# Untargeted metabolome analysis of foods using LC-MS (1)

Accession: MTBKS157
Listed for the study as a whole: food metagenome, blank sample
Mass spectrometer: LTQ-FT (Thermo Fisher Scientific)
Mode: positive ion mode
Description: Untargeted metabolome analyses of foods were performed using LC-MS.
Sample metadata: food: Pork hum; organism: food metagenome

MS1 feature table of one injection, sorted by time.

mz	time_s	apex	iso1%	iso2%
750.200	4117	4.5e4	-	-
677.014	4117	3.1e4	-	-
846.067	4117	2.2e4	-	-
673.219	4120	3.1e4	-	-
888.464	4120	2.9e4	-	-
603.347	4120	2.6e4	-	-
839.156	4120	2.5e4	-	-
613.691	4120	2.4e4	-	-
847.071	4120	2.1e4	-	-
518.835	4120	1.6e4	-	-
910.528	4123	1.1e5	48	-
797.229	4123	6.0e4	-	-
438.724	4123	4.1e4	-	-
617.405	4123	3.7e4	-	-
1120.610	4123	3.2e4	-	-
797.776	4123	2.7e4	118	-
329.232	4123	2.5e4	-	-
796.942	4123	2.1e4	-	-
799.317	4123	1.7e4	-	-
798.760	4123	1.6e4	-	-
789.182	4123	1.4e4	-	-
779.458	4126	1.7e5	48	-
816.445	4126	6.5e4	45	-
635.418	4126	5.8e4	-	-
494.288	4126	5.2e4	-	-
797.717	4126	4.2e4	57	-
797.160	4126	3.4e4	-	-
159.499	4126	2.9e4	-	-
370.295	4126	2.8e4	-	-
524.366	4126	2.0e4	-	-
796.766	4126	1.5e4	-	-
835.430	4128	3.3e4	-	-
967.407	4128	2.8e4	-	-
824.432	4128	2.5e4	108	-
1124.113	4128	2.3e4	-	-
819.450	4131	1.5e5	47	-
896.380	4131	2.9e4	87	-
595.292	4131	1.7e4	-	-
867.475	4134	1.1e5	50	16
536.334	4140	2.3e5	31	-
679.323	4140	5.0e4	79	-
964.824	4140	1.9e4	-	-
442.290	4140	1.3e4	-	-
631.278	4146	2.1e4	56	-
345.139	4149	5.3e4	-	-
535.837	4149	2.2e4	-	-
689.269	4149	1.8e4	-	-
987.513	4154	8.4e4	52	-
583.323	4156	1.7e5	29	6
957.504	4156	1.3e4	-	-
883.465	4163	7.1e4	60	-
494.287	4163	1.5e4	-	-
881.487	4166	2.9e4	50	-
345.139	4169	1.3e5	-	-
580.129	4169	1.2e5	-	-
742.181	4169	8.3e4	-	-
418.076	4169	6.2e4	-	-
689.270	4169	4.6e4	-	-
282.003	4169	3.7e4	-	-
500.239	4169	3.3e4	-	-
307.152	4169	2.7e4	-	-
881.481	4169	2.6e4	54	-
227.982	4169	2.5e4	-	-
335.044	4169	2.1e4	-	-
367.121	4172	3.9e4	-	-
199.988	4172	3.7e4	-	-
444.054	4172	3.6e4	-	-
1040.047	4174	1.5e5	135	-
900.997	4174	2.6e4	-	-
890.492	4174	1.8e4	-	-
534.320	4174	1.6e4	-	-
489.343	4174	1.3e4	-	-
743.435	4178	1.9e5	43	12
907.503	4178	1.9e5	52	19
731.472	4178	8.9e4	45	-
893.491	4178	2.9e4	-	-
562.950	4178	1.9e4	-	-
967.404	4178	1.8e4	-	-
1058.554	4178	1.3e4	-	-
567.405	4182	7.0e4	38	-
924.502	4182	5.9e4	-	-
725.425	4182	4.2e4	43	-
585.415	4182	3.3e4	-	-
915.507	4182	2.2e4	75	-
962.241	4182	2.1e4	-	-
626.441	4182	1.6e4	-	-
675.745	4182	1.6e4	-	-
295.226	4186	5.6e4	20	-
1056.553	4189	1.1e5	37	-
957.506	4189	2.1e4	-	-
1062.531	4189	1.4e4	-	-
897.485	4192	3.5e4	-	-
455.383	4192	2.4e4	-	-
985.534	4195	3.6e4	57	-
504.311	4195	2.2e4	-	-
1027.510	4200	4.7e4	57	-
1092.537	4200	2.7e4	-	-
442.289	4204	1.5e4	-	-
1080.567	4206	1.7e4	-	-
1097.013	4208	6.2e4	82	-
574.770	4208	5.6e4	74	-
486.292	4208	1.6e4	-	-
1069.850	4210	8.7e4	-	-
1096.517	4210	6.3e4	91	-
1182.619	4210	6.1e4	66	-
1122.366	4210	3.2e4	-	-
959.668	4210	3.1e4	-	-
1120.604	4210	3.0e4	-	-
1068.582	4210	2.6e4	135	-
603.769	4210	2.2e4	-	-
1081.565	4210	1.9e4	-	-
1368.845	4213	8.0e4	63	-
1070.023	4213	7.4e4	41	-
1070.095	4213	6.7e4	45	-
1215.621	4213	6.1e4	68	-
1069.130	4213	4.6e4	-	-
517.716	4213	4.1e4	-	-
561.194	4213	4.0e4	-	-
567.403	4213	4.0e4	-	-
1088.530	4213	3.9e4	113	-
747.085	4213	3.8e4	-	-
1071.274	4213	3.6e4	57	-
1069.009	4213	3.5e4	-	-
563.832	4213	2.9e4	-	-
646.521	4213	2.6e4	-	-
610.565	4213	2.5e4	-	-
771.475	4213	2.3e4	-	-
582.754	4213	2.1e4	-	-
1107.519	4213	2.1e4	-	-
213.921	4213	1.8e4	-	-
1075.613	4213	1.8e4	-	-
767.177	4213	1.3e4	-	-
962.246	4215	5.2e4	-	-
964.820	4215	4.7e4	-	-
750.200	4215	4.6e4	-	-
959.684	4215	4.2e4	-	-
614.736	4215	4.2e4	-	-
519.209	4215	3.8e4	-	-
749.443	4215	3.4e4	-	-
743.445	4215	3.3e4	-	-
423.362	4215	2.7e4	-	-
1124.104	4215	2.7e4	-	-
198.185	4215	2.0e4	-	-
635.415	4217	1.7e5	40	-
1066.742	4217	1.1e5	82	-
599.394	4217	8.7e4	-	-
441.372	4217	4.5e4	-	-
843.094	4217	4.5e4	-	-
880.516	4217	4.3e4	-	-
675.748	4217	4.3e4	-	-
967.417	4217	4.2e4	-	-
1068.721	4217	4.1e4	-	-
562.071	4217	4.1e4	-	-
560.320	4217	3.2e4	-	-
481.130	4217	2.5e4	-	-
1056.536	4217	2.4e4	-	-
603.274	4217	2.4e4	-	-
615.789	4217	2.3e4	-	-
617.405	4219	1.3e5	40	-
282.279	4219	3.4e4	-	-
784.480	4219	3.3e4	-	-
945.958	4219	1.7e4	-	-
789.438	4222	4.1e4	45	-
331.247	4222	2.9e4	-	-
768.317	4222	2.1e4	-	-
839.479	4224	2.3e4	-	-
985.536	4226	2.3e5	52	17
228.196	4228	1.2e5	-	-
1085.548	4228	4.4e4	69	-
1086.548	4228	3.2e4	-	-
295.226	4231	8.1e4	19	-
557.201	4233	4.2e4	-	-
595.287	4233	3.9e4	-	-
396.311	4233	2.5e4	-	-
577.278	4233	1.7e4	-	-
311.221	4233	1.3e4	-	-
341.254	4235	3.6e4	-	-
837.463	4235	3.2e4	-	-
1058.529	4235	1.4e4	-	-
999.519	4237	2.7e4	57	-
373.240	4237	1.7e4	-	-
944.528	4239	2.7e4	-	-
942.527	4241	3.1e4	-	-
941.511	4241	2.4e4	-	-
912.766	4243	1.5e4	-	-
779.458	4246	2.4e5	42	12
603.425	4246	1.4e5	46	-
597.378	4246	1.3e5	40	12
933.481	4246	6.8e4	57	14
1024.558	4246	6.7e4	58	-
928.526	4246	5.7e4	48	-
761.447	4246	4.1e4	63	20
457.366	4246	4.1e4	-	-
503.724	4246	2.8e4	-	-
911.239	4246	2.8e4	65	-
498.394	4246	2.7e4	-	-
911.877	4246	2.0e4	67	-
421.346	4246	2.0e4	-	-
1124.109	4246	2.0e4	-	-
835.582	4246	1.8e4	-	-
589.408	4246	1.7e4	-	-
910.957	4246	1.6e4	-	-
912.042	4246	1.5e4	57	-
735.467	4248	1.2e5	48	12
893.488	4248	1.1e5	47	24
439.356	4248	1.1e5	33	-
631.277	4248	7.5e4	35	-
495.740	4248	4.2e4	64	-
1057.552	4248	4.2e4	-	-
930.463	4248	3.9e4	133	-
582.248	4248	3.2e4	-	-
750.203	4248	2.5e4	-	-
959.685	4248	2.3e4	-	-
911.960	4248	2.1e4	-	-
673.221	4248	1.7e4	-	-
912.123	4248	1.5e4	-	-
480.383	4248	1.4e4	-	-
182.307	4248	1.3e4	-	-
1038.503	4251	4.8e4	-	-
911.173	4251	2.6e4	-	-
847.053	4251	1.6e4	-	-
583.757	4254	2.2e5	10	-
949.446	4254	1.8e4	-	-
696.308	4254	1.8e4	-	-
486.299	4256	1.5e4	-	-
679.323	4260	7.1e4	76	-
955.524	4262	1.9e4	-	-
424.279	4267	1.6e4	-	-
1027.510	4270	4.5e4	49	-
1025.531	4275	3.2e4	63	-
927.520	4275	2.5e4	-	-
538.349	4275	1.5e4	-	-
983.518	4283	1.3e4	-	-
883.461	4285	2.6e4	58	-
500.332	4285	2.2e4	-	-
344.315	4285	1.3e4	-	-
1155.558	4288	6.1e4	56	31
679.324	4294	3.3e4	69	-
460.302	4294	1.3e4	-	-
914.545	4297	1.0e5	54	-
416.337	4297	6.7e4	24	-
435.241	4297	3.0e4	29	-
897.514	4297	1.6e4	-	-
675.752	4297	1.3e4	-	-
817.433	4299	5.8e4	-	-
425.377	4299	3.3e4	24	-
957.503	4299	2.4e4	59	-
293.211	4299	2.3e4	-	-
407.367	4299	1.6e4	-	-
814.557	4299	1.3e4	-	-
442.292	4299	1.3e4	-	-
536.334	4305	2.1e5	27	4
465.343	4312	1.3e5	29	-
302.305	4312	2.4e4	-	-
455.383	4315	4.0e4	26	-
271.188	4317	2.0e4	-	-
955.525	4317	1.7e4	-	-
249.206	4322	7.5e4	-	-
266.232	4322	4.1e4	-	-
1059.515	4326	3.1e4	-	-
717.457	4326	3.0e4	-	-
1056.569	4326	2.9e4	44	-
1066.511	4326	2.9e4	-	-
750.197	4326	2.8e4	-	-
517.716	4326	2.7e4	-	-
889.493	4326	2.5e4	-	-
561.194	4326	2.3e4	-	-
1153.602	4326	2.2e4	-	-
423.362	4326	1.9e4	-	-
567.749	4326	1.9e4	-	-
1055.551	4326	1.6e4	-	-
847.062	4326	1.4e4	-	-
731.472	4329	1.6e5	42	13
567.404	4329	1.5e5	48	10
907.505	4329	1.5e5	60	16
863.515	4329	9.5e4	38	-
725.425	4329	9.4e4	48	-
1021.538	4329	7.0e4	63	-
585.414	4329	6.7e4	42	-
1046.552	4329	5.9e4	156	-
559.764	4329	4.1e4	52	-
626.441	4329	4.0e4	63	-
1061.529	4329	3.7e4	64	-
1185.610	4329	3.1e4	-	-
432.238	4329	3.0e4	-	-
962.240	4329	3.0e4	-	-
967.405	4329	2.4e4	-	-
1059.535	4329	2.3e4	-	-
1039.191	4329	2.2e4	-	-
1124.111	4329	1.9e4	-	-
516.971	4329	1.7e4	-	-
418.222	4332	5.5e4	32	-
1053.566	4332	2.5e4	-	-
612.644	4332	2.4e4	-	-
839.164	4332	2.0e4	-	-
758.484	4335	8.9e4	45	-
1102.527	4335	7.6e4	116	-
582.248	4335	2.7e4	-	-
1165.509	4335	2.2e4	-	-
811.308	4335	2.1e4	-	-
425.135	4335	1.9e4	-	-
959.662	4335	1.8e4	-	-
409.160	4338	1.3e4	-	-
389.289	4343	3.7e4	-	-
1155.561	4343	3.0e4	61	-
371.279	4343	3.0e4	-	-
343.266	4343	1.4e4	-	-
242.284	4346	3.0e4	-	-
297.242	4346	2.2e4	-	-
411.271	4346	1.5e4	-	-
913.520	4348	1.4e4	-	-
329.231	4355	1.4e4	-	-
460.303	4360	1.3e4	-	-
357.278	4363	5.0e4	26	-
375.289	4363	4.0e4	-	-
364.269	4363	1.3e4	-	-
422.326	4367	1.4e4	-	-
295.227	4367	1.3e4	-	-
348.273	4370	2.1e4	-	-
331.247	4373	1.5e5	20	-
835.588	4373	3.0e4	-	-
444.306	4373	2.6e4	-	-
504.312	4373	2.0e4	-	-
258.279	4379	4.2e4	-	-
353.229	4379	3.0e4	-	-
964.819	4383	1.1e5	-	-
614.737	4383	9.7e4	-	-
560.317	4383	8.8e4	-	-
750.201	4383	8.8e4	-	-
967.415	4383	8.3e4	-	-
1127.634	4383	8.2e4	-	-
519.211	4383	6.5e4	-	-
561.194	4388	6.4e4	-	-
366.144	4388	4.7e4	-	-
562.071	4388	4.1e4	-	-
253.056	4388	2.6e4	-	-
253.043	4388	2.4e4	-	-
673.223	4390	6.4e4	-	-
560.323	4390	5.9e4	-	-
675.747	4390	5.4e4	-	-
520.713	4390	3.7e4	-	-
776.214	4392	1.2e5	108	-
650.178	4392	9.7e4	86	-
563.832	4392	7.1e4	-	-
409.257	4392	6.2e4	-	-
748.641	4392	5.1e4	-	-
480.492	4392	4.0e4	-	-
253.064	4392	3.9e4	-	-
253.127	4392	1.4e4	-	-
843.092	4395	9.1e4	-	-
944.508	4400	2.3e4	-	-
442.352	4403	7.2e4	-	-
500.333	4403	2.1e4	-	-
615.388	4408	1.6e4	-	-
808.568	4411	1.6e5	50	-
983.520	4411	2.9e4	-	-
389.289	4415	7.0e4	20	-
536.333	4415	2.5e4	-	-
502.348	4415	2.0e4	-	-
406.315	4417	1.8e4	-	-
491.358	4423	3.6e4	-	-
442.291	4423	1.7e4	-	-
929.508	4425	1.6e4	-	-
329.232	4428	2.5e4	-	-
500.239	4428	1.6e4	-	-
324.206	4431	2.2e4	-	-
346.258	4431	2.2e4	-	-
333.203	4431	2.2e4	-	-
297.242	4431	1.6e4	-	-
944.525	4431	1.5e4	-	-
293.211	4433	7.5e4	20	-
275.200	4433	4.4e4	20	-
941.507	4433	3.6e4	49	-
424.280	4433	2.9e4	-	-
967.423	4433	1.5e4	-	-
328.248	4437	2.6e4	-	-
663.412	4437	2.0e4	-	-
945.477	4440	5.1e4	69	-
500.333	4440	3.6e4	27	-
351.252	4440	2.0e4	-	-
504.312	4440	1.7e4	-	-
1036.560	4440	1.7e4	-	-
386.326	4444	1.9e4	-	-
409.257	4444	1.5e4	-	-
313.237	4456	1.0e5	20	-
408.275	4456	2.3e4	-	-
1009.483	4456	1.3e4	-	-
476.276	4459	6.7e4	-	-
1039.546	4459	2.9e4	61	-
500.276	4466	1.1e5	25	-
810.576	4474	2.2e4	-	-
631.274	4474	1.6e4	-	-
295.226	4477	1.1e5	15	-
517.715	4477	1.9e4	-	-
864.562	4477	1.7e4	-	-
1124.106	4477	1.5e4	-	-
563.830	4477	1.4e4	-	-
1120.598	4477	1.4e4	-	-
677.017	4477	1.3e4	-	-
957.508	4477	1.3e4	-	-
